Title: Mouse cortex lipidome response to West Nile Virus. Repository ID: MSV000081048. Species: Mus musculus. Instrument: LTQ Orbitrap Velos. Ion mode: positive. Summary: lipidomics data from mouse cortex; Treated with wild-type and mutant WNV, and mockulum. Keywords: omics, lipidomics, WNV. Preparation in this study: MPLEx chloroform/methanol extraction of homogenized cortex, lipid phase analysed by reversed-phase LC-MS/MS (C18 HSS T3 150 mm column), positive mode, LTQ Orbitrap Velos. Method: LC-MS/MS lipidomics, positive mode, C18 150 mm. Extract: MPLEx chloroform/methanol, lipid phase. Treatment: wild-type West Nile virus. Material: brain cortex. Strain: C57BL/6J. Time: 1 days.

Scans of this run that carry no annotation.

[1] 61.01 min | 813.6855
Product m/z   Abundance
   184.0017        1000
   445.5476          42
   537.3419          37
   606.6764          63
   628.6191         157
   631.7773          39
   633.7828          46
   672.6918          58
   715.5878         260
   726.5237          88
   754.7267         155
   768.6609          35
   795.7379         743
   796.5172          36

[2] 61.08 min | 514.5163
Product m/z   Abundance
   139.8780         124
   261.2782         167
   339.6821         357
   388.4222         370
   400.4000         110
   415.7068         267
   424.3517         135
   427.1880         190
   469.5452         182
   470.4356         141
   478.4865         848
   497.3829        1000
   498.1940         240
   514.5124         807

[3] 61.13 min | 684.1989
Product m/z   Abundance
   149.0445         350
   167.0551          78
   221.0838         389
   223.0630          64
   225.0424         320
   239.0942         185
   281.0504         130
   285.0088         259
   299.0610         168
   341.0169         646
   355.0692         542
   359.0276        1000
   400.9839         117
   429.0878         253

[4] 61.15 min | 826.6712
Product m/z   Abundance
   124.9996          32
   184.0729         536
   289.1349          11
   308.7856          11
   325.9720          11
   366.4298          11
   612.5603          21
   636.7950          11
   663.6224          13
   664.6432          13
   677.9900          11
   775.1916          11
   781.1963          10
   826.6634        1000

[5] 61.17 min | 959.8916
Product m/z   Abundance
   393.0088         666
   568.6440         678
   576.5154         782
   605.3550         538
   636.6819         595
   654.7064         587
   785.3728         527
   814.5934         527
   816.7747         468
   858.6193         463
   866.0962         670
   942.0308        1000
   943.0302         894
   944.0262         817

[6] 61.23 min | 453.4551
Product m/z   Abundance
   206.1952          45
   214.2621         107
   215.0669          34
   280.3248          34
   294.2467          80
   295.2907          32
   341.3074          41
   363.3192          56
   379.4255         167
   381.3507          51
   398.4510         323
   399.3735        1000
   410.3915          83
   435.2722         111

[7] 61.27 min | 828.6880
Product m/z   Abundance
   124.9997          26
   184.0728        1000
   185.0764         118
   623.5955          10
   645.4850          14
   687.7359          10

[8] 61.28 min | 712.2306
Product m/z   Abundance
   294.2851        1000
   299.2460         390
   423.3802         569
   428.9877         202
   430.1535         578
   439.3880         212
   440.4163         291
   569.4252         233
   614.6941         372
   615.7782         211
   657.5267         354
   667.7126         567
   694.7510         595
   695.6431         669

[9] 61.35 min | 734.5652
Product m/z   Abundance
   183.9699        1000
   478.4232          11
   496.4069          23
   593.5275          12
   715.6824          11
   716.6160          14

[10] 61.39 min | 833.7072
Product m/z   Abundance
   184.0255        1000
   185.0148          77
   649.6244         118
   736.6481          33
   747.6597         276
   775.3936          50
   816.5447         137

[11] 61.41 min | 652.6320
Product m/z   Abundance
   145.0805         110
   157.1280         105
   169.0714         118
   183.0780         164
   184.1755         111
   197.1120         108
   267.2302         139
   268.2747         103
   341.3156        1000
   342.2826         831
   367.3560         125
   368.2947         166
   634.5970         491
   635.5444         128

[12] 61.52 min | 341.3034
Product m/z   Abundance
    81.0834         131
    83.0671         102
    95.0375         204
    97.0501         220
   109.0774         188
   111.0593         158
   123.0659         184
   125.0549          45
   137.0353         140
   151.0598          70
   179.1727          41
   249.1779         138
   267.2302         548
   285.2590        1000

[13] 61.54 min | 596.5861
Product m/z   Abundance
   240.2568          32
   309.3344          40
   311.3647          46
   313.3224          55
   314.3296          48
   339.3729          96
   424.3703          45
   532.9955          57
   533.9874          34
   538.0118          65
   551.4260          42
   560.5789          43
   578.5824        1000
   588.1028          36

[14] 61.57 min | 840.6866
Product m/z   Abundance
   138.8532         105
   140.9175          95
   153.0159          82
   184.0728        1000
   207.9974         622
   236.8329         114
   621.7106         105
   655.5627         573
   808.2438          97

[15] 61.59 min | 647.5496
Product m/z   Abundance
   189.1297          55
   204.1213          51
   269.1953          58
   270.1676          81
   288.2117         342
   289.2099          80
   341.4087          85
   342.3542         225
   343.3461         112
   344.2777          57
   628.7772          89
   629.5986         654
   630.6178          59
   647.5463        1000

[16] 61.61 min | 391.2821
Product m/z   Abundance
   107.0057         247
   131.1048         190
   134.9875         390
   137.0438         226
   159.1758         183
   167.0874         338
   231.1274         331
   261.1097         179
   279.1862        1000
   294.2633         411
   299.3638         564
   317.3733         269
   355.3516         203
   373.2109         183

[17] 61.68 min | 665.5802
Product m/z   Abundance
   154.9858         153
   267.2248         345
   293.2349         370
   385.1055         158
   438.6677         146
   451.3599         226
   465.5553         259
   479.2730         218
   503.5603         215
   520.0133         197
   608.5448         211
   609.6111        1000
   647.4964         232
   648.5389         141

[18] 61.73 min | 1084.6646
Product m/z   Abundance
   430.2307          71
   445.9850          56
   450.3718          56
   481.2477          68
   564.3991          79
   717.3975          68
   970.8444          89
   981.0773         128
   997.4326         168
  1009.6401          84
  1011.6946         751
  1067.3206        1000
  1067.9427         397
  1070.2371         112

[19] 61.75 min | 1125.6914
Product m/z   Abundance
   843.4374          59
   899.5253         330
   900.3826          18
   955.6060         932
   956.4283          48
  1011.6079        1000
  1012.4847          55
  1051.8822          16
  1066.0400          39
  1067.7146         401
  1069.0481          35
  1069.6669          26
  1107.8671          48
  1112.3265          26

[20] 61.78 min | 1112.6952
Product m/z   Abundance
   619.1531          12
   675.2040          45
   731.2671         185
   787.3301         555
   843.3911        1000
   899.4531         647
   955.5170         214
  1011.5770          42

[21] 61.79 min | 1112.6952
Product m/z   Abundance
   899.5201          65
   955.5638         439
  1011.5914        1000
  1012.5370          23
  1067.6199         743
  1068.2549          28

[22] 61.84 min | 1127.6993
Product m/z   Abundance
   900.7875         178
   901.5513         152
   955.6874         130
   956.6167         226
   957.6451         826
  1011.7704         152
  1012.7452         487
  1013.6445        1000
  1062.5369          83
  1067.6394         157
  1068.8654         249
  1069.7937         566
  1109.9718         118
  1110.9534         110

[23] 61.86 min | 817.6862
Product m/z   Abundance
   184.0349        1000
   185.1267         134
   457.3727          22
   591.6490          21
   592.7146          50
   631.9381          93
   632.6464         481
   676.6334          70
   677.9867          22
   719.5568         392
   757.6294          24
   774.6232         256
   799.7124         178
   800.7074          29

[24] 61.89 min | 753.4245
Product m/z   Abundance
   179.1066         161
   359.4455         133
   390.4162         118
   392.3221         303
   411.3647         119
   537.6750         148
   591.8183         187
   655.6665         177
   663.4077         310
   694.8431        1000
   695.6729         576
   709.6771         102
   711.6097         632
   736.2666         688

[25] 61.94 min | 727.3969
Product m/z   Abundance
   249.2681          20
   251.2718          20
   333.3146         219
   334.4114          81
   335.4006         163
   339.9961         118
   341.0715         109
   342.0007         157
   351.3439         900
   352.3276         479
   353.3595         737
   708.8765          99
   710.2644        1000
   711.1132          21

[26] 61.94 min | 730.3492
Product m/z   Abundance
    95.0856          46
    97.1005          19
   109.1018          38
   135.1163          31
   184.0731          92
   265.2527          32
   266.2835          23
   294.3126          55
   339.2886        1000
   364.2634          29
   367.3195         211
   392.2910         164
   395.3920          24
   730.3501         494

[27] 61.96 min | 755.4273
Product m/z   Abundance
   392.1422         151
   393.2353         108
   614.5002         274
   657.7200         102
   695.4722         374
   697.3992        1000
   698.3613         115
   710.7697          89
   711.6630         284
   712.7349          99
   734.4010         101
   736.6152         203
   737.6790         356
   738.4866         168

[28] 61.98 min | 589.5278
Product m/z   Abundance
   266.2684        1000
   267.2189         468
   305.3521         118
   306.1809         111
   307.2991         227
   309.3542         245
   313.2408          87
   501.4844          80
   517.6078         191
   518.5223         280
   529.4706          88
   571.5297         560
   572.5001         352
   573.5026         377

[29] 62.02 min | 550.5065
Product m/z   Abundance
   193.8291          22
   198.2513          20
   442.8156         101
   450.5531          70
   452.3150          32
   460.5348          34
   476.4261          81
   478.3684         107
   495.2705        1000
   496.0017          33
   532.5046          73
   533.9609          43

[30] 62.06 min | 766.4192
Product m/z   Abundance
    95.0852          74
   135.1150          45
   164.0081         114
   184.0729         316
   185.0757          66
   186.0786          56
   252.2677          93
   264.2677        1000
   282.2777          76
   339.2885         168
   574.5778          49
   625.5121         219
   668.4739         376
   723.5365          51
